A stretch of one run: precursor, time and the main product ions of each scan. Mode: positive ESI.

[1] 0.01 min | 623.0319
267.932, 152; 329.958, 216; 331.945, 174; 351.974, 190; 393.971, 278; 413.979, 358; 455.986, 438; 457.984, 310; 475.992, 395; 477.994, 385; 540.004, 910; 541.013, 235; 558.013, 240; 623.032, 999

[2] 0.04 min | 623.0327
125.989, 188; 393.969, 222; 413.975, 171; 415.974, 135; 422.939, 121; 475.987, 141; 477.985, 213; 478.982, 178; 540.004, 999; 541.004, 141; 551.040, 123; 558.018, 259; 617.919, 121; 623.032, 716

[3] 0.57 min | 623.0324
180.892, 151; 329.963, 160; 333.958, 130; 351.963, 227; 393.972, 135; 413.980, 230; 455.989, 180; 476.008, 200; 477.990, 250; 540.007, 671; 540.997, 232; 558.018, 223; 559.012, 175; 623.036, 999

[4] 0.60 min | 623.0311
270.918, 150; 351.958, 164; 371.985, 189; 373.963, 202; 395.967, 159; 413.975, 139; 416.963, 200; 455.982, 136; 457.989, 175; 475.988, 348; 477.994, 399; 540.007, 604; 558.012, 388; 623.028, 999

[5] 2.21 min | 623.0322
289.950, 188; 292.919, 183; 331.954, 243; 354.932, 188; 413.982, 278; 415.974, 377; 417.280, 188; 454.824, 188; 455.989, 369; 475.991, 260; 477.997, 538; 540.004, 999; 558.010, 424; 623.034, 704

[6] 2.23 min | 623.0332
125.998, 168; 186.962, 174; 272.834, 180; 292.936, 315; 331.952, 330; 346.168, 224; 388.199, 189; 455.988, 262; 475.997, 345; 478.989, 357; 540.005, 999; 541.000, 318; 558.021, 230; 623.029, 781

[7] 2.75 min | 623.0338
182.113, 262; 276.980, 251; 309.958, 228; 350.907, 224; 393.967, 284; 413.980, 329; 455.986, 224; 477.002, 314; 477.982, 782; 499.174, 221; 540.007, 999; 541.006, 318; 558.021, 606; 621.284, 281

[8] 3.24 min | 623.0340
206.972, 165; 245.938, 140; 305.213, 145; 354.925, 140; 393.969, 380; 395.060, 147; 415.979, 183; 443.053, 142; 475.993, 294; 477.990, 373; 510.181, 151; 540.006, 832; 558.019, 206; 623.028, 999

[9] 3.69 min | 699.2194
109.029, 149; 114.041, 161; 120.080, 139; 160.043, 999; 186.096, 137; 191.083, 252; 218.100, 142; 243.140, 137; 346.960, 135; 350.119, 264; 394.082, 204; 395.088, 142; 454.028, 168; 539.183, 149

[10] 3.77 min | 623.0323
123.996, 339; 239.167, 379; 290.927, 448; 352.966, 467; 353.965, 325; 384.106, 359; 393.975, 566; 415.973, 408; 455.992, 492; 477.989, 635; 479.014, 330; 540.006, 999; 558.019, 566; 623.031, 915

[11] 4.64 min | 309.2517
110.974, 100; 112.991, 66; 131.002, 155; 164.124, 122; 164.932, 66; 166.119, 999; 167.063, 90; 167.119, 167; 168.126, 65; 179.083, 70; 184.135, 61; 218.129, 80; 247.105, 66; 259.119, 69

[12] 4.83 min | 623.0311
116.108, 225; 268.006, 200; 297.124, 215; 331.981, 181; 373.094, 181; 393.122, 212; 393.964, 475; 413.908, 203; 474.106, 194; 479.998, 184; 540.010, 440; 540.079, 225; 558.026, 194; 623.034, 999

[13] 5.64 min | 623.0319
136.985, 276; 194.132, 262; 351.965, 520; 373.965, 382; 379.743, 272; 393.966, 386; 415.967, 307; 416.992, 265; 475.989, 458; 477.995, 269; 540.003, 772; 558.014, 551; 621.417, 999; 623.026, 754

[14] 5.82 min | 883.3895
118.026, 104; 159.075, 95; 217.091, 113; 297.130, 79; 298.137, 82; 359.026, 88; 362.833, 84; 405.255, 76; 420.143, 80; 453.188, 999; 453.262, 187; 454.192, 339; 454.250, 82; 530.114, 88

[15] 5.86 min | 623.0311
133.065, 310; 269.933, 333; 270.982, 314; 291.935, 472; 311.970, 314; 351.960, 472; 393.965, 472; 413.972, 601; 455.986, 319; 475.997, 467; 477.990, 768; 478.975, 398; 540.008, 999; 623.038, 819

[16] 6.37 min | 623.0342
105.031, 207; 135.002, 233; 153.090, 207; 246.914, 227; 331.946, 332; 350.970, 246; 393.990, 338; 394.092, 200; 425.096, 214; 475.985, 214; 477.988, 345; 540.003, 644; 558.023, 345; 623.030, 999

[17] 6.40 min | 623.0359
125.054, 245; 164.927, 259; 248.921, 250; 287.937, 240; 287.971, 240; 333.947, 255; 372.039, 283; 405.003, 264; 407.090, 269; 408.057, 302; 414.034, 335; 539.215, 273; 540.006, 999; 558.013, 500

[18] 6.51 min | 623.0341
118.983, 367; 158.071, 451; 161.875, 384; 173.080, 423; 206.967, 384; 371.161, 491; 433.979, 378; 454.651, 372; 476.060, 480; 477.994, 886; 540.005, 999; 558.014, 542; 621.196, 716; 623.034, 683

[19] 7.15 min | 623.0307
186.967, 333; 226.977, 318; 289.968, 333; 302.822, 294; 393.971, 318; 436.363, 313; 456.998, 353; 475.990, 421; 516.509, 313; 540.005, 842; 541.011, 387; 558.015, 387; 559.022, 304; 623.037, 999

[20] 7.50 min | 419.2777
98.985, 96; 118.070, 119; 127.033, 80; 135.003, 86; 139.141, 83; 142.059, 83; 146.050, 91; 157.061, 85; 202.103, 73; 212.109, 86; 309.989, 90; 320.229, 78; 334.178, 96; 419.276, 999

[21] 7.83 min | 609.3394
173.017, 62; 197.023, 52; 277.225, 79; 281.161, 94; 304.727, 89; 311.317, 73; 336.841, 66; 415.041, 52; 425.396, 124; 429.340, 55; 438.389, 54; 545.344, 52; 553.498, 52; 609.339, 999

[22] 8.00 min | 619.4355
177.011, 620; 286.314, 532; 330.953, 572; 331.949, 435; 337.104, 524; 354.940, 693; 384.129, 508; 391.970, 491; 393.975, 491; 475.991, 443; 477.986, 814; 540.002, 999; 541.004, 467; 558.024, 733

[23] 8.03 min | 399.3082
109.101, 106; 142.125, 89; 151.122, 137; 163.071, 102; 184.073, 126; 210.110, 61; 218.103, 126; 256.005, 54; 328.200, 150; 353.227, 65; 381.127, 91; 394.218, 56; 397.319, 78; 399.307, 999

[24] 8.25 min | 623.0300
122.001, 676; 139.056, 592; 184.076, 531; 267.963, 576; 288.923, 477; 292.927, 561; 331.961, 715; 373.974, 669; 413.977, 500; 453.257, 507; 540.011, 715; 558.018, 999; 603.008, 492; 623.033, 730

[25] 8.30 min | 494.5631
122.914, 169; 242.290, 275; 245.988, 117; 251.047, 587; 252.046, 130; 252.859, 137; 271.319, 119; 307.105, 440; 334.125, 152; 364.171, 208; 419.233, 215; 441.197, 130; 479.340, 117; 494.566, 999

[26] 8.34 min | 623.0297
96.089, 512; 100.037, 444; 325.272, 376; 350.959, 401; 353.265, 407; 353.952, 419; 377.194, 389; 393.975, 500; 412.999, 383; 439.412, 734; 440.413, 524; 475.997, 537; 540.003, 987; 623.024, 999

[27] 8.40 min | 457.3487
95.084, 97; 112.087, 144; 128.107, 102; 135.119, 124; 184.071, 102; 242.131, 129; 264.273, 162; 285.242, 106; 331.217, 113; 455.491, 177; 457.349, 999

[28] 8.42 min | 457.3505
145.048, 115; 202.139, 58; 225.151, 131; 232.215, 99; 259.070, 99; 261.125, 152; 310.101, 136; 310.234, 94; 312.321, 81; 329.324, 140; 351.279, 104; 403.320, 83; 408.663, 120; 457.348, 999

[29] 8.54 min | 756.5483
117.089, 98; 119.089, 85; 153.090, 101; 184.073, 999; 185.075, 111; 188.070, 104; 208.083, 116; 315.183, 91; 361.955, 108; 571.445, 93; 617.517, 119; 640.989, 88; 694.554, 106; 756.558, 152

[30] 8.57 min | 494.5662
101.018, 110; 184.071, 131; 224.240, 106; 242.279, 122; 262.184, 104; 264.265, 142; 311.198, 101; 320.688, 119; 349.304, 104; 370.733, 113; 407.275, 104; 427.518, 137; 441.176, 129; 494.566, 999

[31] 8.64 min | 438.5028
107.968, 126; 135.005, 95; 155.067, 114; 156.108, 145; 167.104, 121; 186.218, 143; 195.978, 114; 242.288, 128; 256.979, 124; 258.019, 124; 264.270, 171; 270.988, 112; 319.223, 109; 438.502, 999

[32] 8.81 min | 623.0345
198.045, 221; 211.226, 284; 245.944, 233; 281.127, 237; 322.260, 241; 394.084, 233; 433.303, 217; 439.419, 624; 540.011, 438; 540.053, 415; 553.759, 249; 620.357, 292; 621.414, 328; 623.032, 999

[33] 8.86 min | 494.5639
82.942, 94; 95.086, 103; 109.101, 73; 110.993, 85; 123.112, 72; 184.070, 90; 242.281, 129; 271.278, 102; 311.026, 72; 333.348, 81; 377.299, 75; 462.346, 72; 476.532, 87; 494.564, 999

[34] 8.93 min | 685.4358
86.100, 166; 101.060, 166; 140.071, 176; 184.073, 641; 184.108, 196; 184.238, 162; 289.241, 148; 301.212, 210; 327.966, 171; 338.113, 144; 339.188, 144; 429.086, 176; 627.140, 148; 685.437, 999

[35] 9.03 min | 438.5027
109.103, 205; 135.118, 165; 173.986, 132; 175.144, 119; 185.007, 152; 242.276, 155; 265.211, 147; 271.319, 122; 282.278, 119; 283.278, 127; 286.290, 140; 286.845, 134; 317.138, 132; 438.505, 999

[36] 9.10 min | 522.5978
98.981, 112; 123.116, 106; 140.090, 87; 156.081, 99; 184.073, 105; 184.888, 89; 233.918, 98; 236.017, 94; 241.049, 117; 254.287, 96; 271.322, 106; 425.403, 131; 520.576, 119; 522.597, 999

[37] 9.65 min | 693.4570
99.089, 161; 109.099, 146; 219.108, 203; 242.282, 148; 378.288, 159; 382.440, 156; 437.252, 154; 492.221, 159; 505.342, 263; 515.394, 174; 552.526, 161; 556.387, 151; 691.469, 258; 693.451, 999

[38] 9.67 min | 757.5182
117.096, 322; 140.069, 172; 157.101, 184; 184.073, 999; 186.131, 196; 215.148, 165; 244.168, 184; 291.222, 481; 302.213, 162; 302.705, 184; 591.486, 191; 613.529, 162; 661.610, 210; 755.536, 203

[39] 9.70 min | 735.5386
117.089, 219; 146.115, 128; 164.013, 124; 183.066, 124; 184.073, 999; 186.081, 194; 233.178, 188; 291.212, 178; 291.239, 149; 599.501, 201; 606.381, 149; 732.543, 291; 733.549, 183; 733.589, 142

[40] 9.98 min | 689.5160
87.043, 103; 145.082, 100; 176.066, 91; 184.074, 181; 196.867, 86; 233.171, 91; 422.143, 88; 485.011, 116; 485.926, 93; 515.322, 86; 520.153, 105; 551.493, 120; 686.443, 159; 689.516, 999

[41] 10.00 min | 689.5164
99.075, 121; 145.088, 150; 160.984, 128; 311.142, 116; 357.067, 116; 371.039, 150; 371.257, 125; 417.137, 125; 520.524, 130; 546.449, 116; 550.495, 220; 686.434, 224; 687.426, 150; 689.515, 999

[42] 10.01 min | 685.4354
83.087, 174; 87.043, 188; 133.084, 333; 134.090, 200; 151.041, 180; 175.115, 177; 179.144, 174; 197.078, 223; 243.292, 191; 288.089, 185; 415.227, 194; 497.381, 188; 609.385, 177; 685.430, 999

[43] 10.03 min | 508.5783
95.086, 222; 133.005, 184; 133.083, 206; 175.125, 166; 197.076, 267; 254.288, 270; 255.283, 155; 282.275, 251; 284.306, 182; 309.139, 179; 350.791, 158; 393.307, 174; 506.570, 166; 508.578, 999

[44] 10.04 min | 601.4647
125.076, 98; 150.063, 87; 160.042, 186; 178.899, 88; 207.095, 79; 228.117, 84; 251.127, 92; 266.865, 112; 324.132, 79; 337.969, 77; 407.290, 77; 432.997, 82; 487.342, 82; 601.465, 999

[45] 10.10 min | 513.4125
203.184, 114; 217.208, 116; 256.263, 227; 281.251, 118; 284.303, 122; 320.802, 116; 337.181, 109; 399.232, 107; 402.232, 116; 415.030, 127; 458.287, 146; 466.528, 120; 510.568, 111; 513.413, 999

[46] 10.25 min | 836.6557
87.102, 84; 150.946, 92; 173.087, 80; 203.130, 80; 242.281, 80; 242.870, 85; 264.263, 101; 305.213, 106; 540.193, 79; 552.249, 83; 576.502, 89; 680.460, 84; 780.545, 81; 836.653, 999

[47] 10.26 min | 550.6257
117.095, 156; 123.118, 123; 264.267, 542; 282.318, 179; 299.304, 140; 321.232, 121; 377.340, 142; 463.175, 130; 494.507, 119; 517.514, 119; 534.530, 210; 535.569, 121; 547.513, 123; 550.622, 999

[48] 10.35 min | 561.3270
251.049, 171; 282.279, 466; 307.111, 225; 308.117, 177; 309.323, 252; 310.310, 451; 363.171, 999; 364.173, 207; 419.240, 378; 475.301, 330; 515.321, 171; 559.383, 336; 559.517, 189; 561.325, 288

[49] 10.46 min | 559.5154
208.962, 33; 209.189, 39; 231.982, 38; 283.274, 41; 310.311, 37; 331.018, 38; 363.176, 35; 419.235, 58; 440.178, 35; 462.791, 48; 507.844, 41; 522.562, 37; 536.352, 37; 559.516, 999

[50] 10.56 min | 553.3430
195.147, 177; 267.262, 130; 270.321, 204; 283.322, 171; 284.293, 191; 497.281, 999; 498.281, 358; 504.373, 134; 534.566, 210; 550.560, 136; 550.630, 783; 550.836, 142; 551.560, 177; 551.635, 498

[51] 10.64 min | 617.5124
123.046, 459; 200.104, 491; 309.286, 459; 327.300, 540; 338.310, 467; 341.300, 467; 361.267, 516; 461.321, 491; 556.092, 483; 559.530, 606; 560.508, 467; 615.492, 688; 615.576, 679; 617.515, 999

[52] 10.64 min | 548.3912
80.946, 719; 139.139, 901; 252.042, 597; 264.270, 609; 270.304, 743; 307.112, 634; 363.169, 670; 411.360, 646; 429.093, 670; 464.507, 621; 505.348, 646; 545.576, 695; 546.554, 707; 548.388, 999

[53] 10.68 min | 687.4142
89.057, 134; 131.031, 129; 133.085, 146; 162.823, 120; 200.118, 182; 205.101, 127; 405.211, 127; 455.974, 127; 457.270, 134; 549.494, 303; 617.503, 246; 685.360, 124; 685.436, 380; 687.418, 999

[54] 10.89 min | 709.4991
113.131, 143; 119.087, 191; 120.969, 133; 124.996, 133; 185.078, 126; 327.243, 155; 401.267, 131; 409.391, 179; 572.467, 128; 607.390, 143; 641.507, 999; 642.508, 399; 690.632, 138; 690.731, 138

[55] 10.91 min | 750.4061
217.138, 75; 226.954, 72; 289.096, 69; 335.340, 78; 410.264, 71; 611.521, 71; 615.500, 68; 695.488, 80; 709.378, 999; 710.381, 443; 711.381, 467; 712.382, 268; 727.415, 77; 748.491, 114

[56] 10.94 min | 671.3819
87.043, 138; 123.117, 146; 139.038, 134; 200.856, 129; 227.179, 149; 283.268, 149; 310.326, 110; 382.961, 131; 534.536, 112; 606.544, 123; 611.498, 112; 615.495, 110; 669.318, 116; 671.386, 999

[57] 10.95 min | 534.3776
185.135, 87; 217.124, 90; 256.259, 102; 281.306, 110; 281.335, 97; 282.277, 999; 282.349, 110; 284.223, 95; 299.306, 119; 310.301, 89; 365.264, 152; 379.805, 92; 381.345, 97; 465.348, 102

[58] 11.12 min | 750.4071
117.096, 54; 184.073, 43; 216.927, 46; 463.224, 42; 474.453, 44; 577.525, 43; 616.559, 56; 633.533, 43; 709.381, 999; 710.384, 523; 711.384, 614; 712.382, 251; 713.384, 55; 750.408, 46

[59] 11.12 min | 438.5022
87.043, 60; 133.059, 75; 133.088, 87; 138.109, 67; 154.128, 120; 165.075, 69; 198.152, 85; 214.260, 100; 243.286, 72; 283.322, 69; 374.339, 70; 436.272, 74; 436.473, 92; 438.503, 999

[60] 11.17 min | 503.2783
81.066, 138; 183.178, 150; 236.236, 121; 259.246, 128; 315.193, 128; 399.223, 121; 400.233, 142; 409.217, 140; 457.273, 375; 501.261, 147; 501.342, 140; 501.376, 199; 501.475, 126; 503.282, 999

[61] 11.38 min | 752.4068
99.117, 145; 184.075, 335; 203.127, 153; 253.062, 142; 284.816, 136; 385.276, 145; 467.310, 153; 515.331, 151; 709.376, 999; 709.452, 193; 710.386, 430; 710.547, 136; 711.382, 922; 712.381, 252

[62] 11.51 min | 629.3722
118.098, 90; 125.132, 82; 213.111, 94; 255.156, 74; 314.101, 69; 314.193, 64; 348.301, 76; 355.078, 70; 358.940, 76; 392.389, 68; 585.419, 101; 627.397, 72; 627.530, 107; 629.372, 999

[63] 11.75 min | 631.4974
117.091, 140; 122.934, 124; 221.034, 122; 418.254, 387; 419.254, 233; 436.967, 119; 474.311, 939; 475.318, 365; 530.375, 999; 531.380, 408; 532.385, 167; 586.435, 643; 587.445, 346; 588.899, 142

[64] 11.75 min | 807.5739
132.990, 113; 184.074, 999; 185.077, 178; 261.069, 83; 264.281, 118; 379.283, 103; 496.328, 93; 611.382, 90; 623.511, 111; 642.517, 98; 747.496, 138; 763.496, 91; 805.549, 168; 807.582, 91

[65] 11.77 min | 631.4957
117.094, 134; 138.121, 104; 417.695, 90; 419.272, 90; 474.310, 758; 474.384, 104; 475.319, 227; 476.329, 144; 497.665, 107; 530.374, 999; 531.379, 211; 586.437, 843; 587.438, 177; 629.527, 96

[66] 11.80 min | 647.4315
99.103, 89; 195.100, 85; 214.947, 80; 216.919, 86; 226.951, 93; 226.981, 92; 264.265, 140; 314.094, 80; 457.176, 95; 608.423, 999; 609.426, 319; 609.512, 80; 610.427, 109; 647.428, 220

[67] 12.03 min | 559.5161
70.021, 150; 90.981, 145; 132.985, 100; 158.967, 102; 172.030, 108; 282.322, 106; 371.158, 93; 423.958, 91; 444.770, 108; 499.383, 96; 502.377, 110; 515.324, 262; 556.561, 93; 559.516, 999

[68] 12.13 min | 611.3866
117.093, 142; 145.093, 156; 216.924, 140; 261.176, 138; 310.315, 227; 311.288, 138; 315.999, 163; 555.149, 145; 565.570, 135; 568.976, 168; 608.617, 152; 609.338, 999; 609.397, 147; 611.393, 211

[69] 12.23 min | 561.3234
107.084, 145; 156.944, 129; 158.962, 125; 216.927, 119; 278.146, 117; 281.287, 113; 309.331, 123; 399.251, 113; 504.236, 119; 515.308, 165; 544.518, 129; 559.382, 254; 559.518, 999; 561.324, 868

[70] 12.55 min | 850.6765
86.094, 86; 203.122, 92; 252.273, 91; 430.929, 100; 505.363, 89; 508.824, 117; 575.517, 88; 597.473, 85; 598.484, 86; 720.635, 88; 721.482, 182; 780.558, 291; 848.537, 98; 850.678, 999

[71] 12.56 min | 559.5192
135.006, 160; 204.990, 187; 226.949, 187; 290.288, 154; 303.134, 164; 304.118, 211; 321.138, 164; 399.177, 190; 415.294, 154; 511.374, 147; 515.312, 281; 515.369, 157; 555.377, 244; 559.517, 999

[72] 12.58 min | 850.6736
146.977, 94; 203.127, 125; 235.917, 84; 272.240, 109; 461.001, 86; 598.490, 92; 699.004, 89; 721.488, 87; 723.464, 86; 780.549, 215; 781.544, 159; 787.127, 86; 794.505, 92; 850.669, 999

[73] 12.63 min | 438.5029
135.003, 99; 176.066, 62; 177.165, 90; 200.194, 97; 294.314, 59; 337.138, 67; 340.254, 61; 351.120, 83; 352.403, 85; 427.954, 116; 436.210, 87; 436.440, 69; 436.476, 74; 438.502, 999

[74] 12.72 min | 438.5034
87.041, 101; 135.007, 120; 158.154, 110; 184.225, 90; 186.227, 99; 193.922, 108; 199.178, 110; 264.029, 92; 266.288, 97; 298.882, 110; 309.329, 87; 313.169, 115; 371.163, 90; 438.502, 999

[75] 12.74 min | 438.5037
135.002, 108; 174.829, 99; 213.167, 108; 215.262, 89; 243.292, 130; 255.125, 85; 263.054, 97; 284.300, 79; 295.116, 89; 333.149, 85; 382.176, 99; 385.408, 85; 436.501, 116; 438.505, 999

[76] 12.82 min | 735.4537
99.113, 155; 103.950, 134; 131.035, 181; 164.009, 763; 184.074, 137; 229.140, 141; 231.160, 137; 439.226, 134; 575.518, 193; 576.514, 132; 597.482, 226; 598.491, 245; 615.236, 148; 735.455, 999

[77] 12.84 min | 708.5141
184.072, 198; 440.209, 287; 495.269, 438; 496.269, 238; 551.330, 743; 552.334, 359; 553.328, 319; 591.503, 186; 607.391, 503; 608.394, 373; 609.403, 188; 663.455, 999; 664.456, 293; 665.460, 155

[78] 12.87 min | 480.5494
149.023, 105; 184.076, 74; 217.079, 59; 228.267, 60; 240.263, 71; 256.298, 68; 262.219, 74; 322.981, 71; 352.704, 82; 383.109, 68; 478.262, 61; 478.505, 78; 478.555, 75; 480.550, 999

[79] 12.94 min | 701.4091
109.081, 125; 175.039, 119; 184.009, 145; 184.074, 999; 184.103, 105; 185.074, 233; 607.397, 115; 634.576, 113; 634.986, 113; 663.475, 127; 685.418, 113; 698.473, 107; 698.958, 119; 701.402, 378

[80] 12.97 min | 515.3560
100.076, 102; 152.118, 98; 172.978, 77; 256.264, 123; 257.273, 75; 262.854, 94; 349.201, 85; 385.230, 81; 408.798, 108; 428.811, 77; 469.307, 104; 512.309, 123; 513.381, 106; 515.358, 999

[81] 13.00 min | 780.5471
117.089, 260; 118.083, 297; 118.121, 265; 146.982, 564; 184.073, 593; 551.331, 606; 552.329, 434; 597.487, 591; 607.392, 999; 608.396, 338; 663.454, 611; 664.460, 416; 721.481, 375; 780.543, 502

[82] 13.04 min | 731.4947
101.098, 54; 140.959, 49; 155.032, 50; 184.075, 50; 185.075, 62; 446.726, 49; 617.513, 73; 685.435, 66; 686.439, 999; 687.442, 886; 687.548, 67; 688.442, 314; 727.983, 51; 728.485, 50

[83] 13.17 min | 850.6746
115.074, 134; 146.985, 234; 190.109, 136; 415.228, 143; 526.492, 154; 598.486, 165; 721.474, 140; 725.556, 334; 780.550, 698; 781.560, 326; 782.559, 165; 786.488, 156; 828.550, 136; 850.680, 999

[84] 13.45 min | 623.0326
131.994, 405; 274.857, 359; 339.979, 390; 393.969, 492; 415.983, 374; 432.199, 333; 458.797, 338; 472.178, 359; 475.988, 656; 477.994, 456; 481.750, 359; 540.006, 953; 570.922, 379; 623.028, 999

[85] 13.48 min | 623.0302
290.932, 272; 349.969, 292; 374.970, 231; 392.924, 219; 413.982, 318; 416.979, 196; 455.981, 520; 476.003, 415; 477.984, 356; 494.001, 202; 540.004, 999; 558.020, 459; 585.476, 205; 623.031, 856

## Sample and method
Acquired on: maXis
Study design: Cystic fibrosis bacterial and fungal isolates were grown in artificial sputum medium in plate format and profiled by LC-MS/MS. The design is a collection of isolates with blanks and mixed-culture controls, not a designed comparison.
Run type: blank
Study: CF Strains ASM Media
Keywords: Cystic Fibrosis, isolates, pathogen
Repository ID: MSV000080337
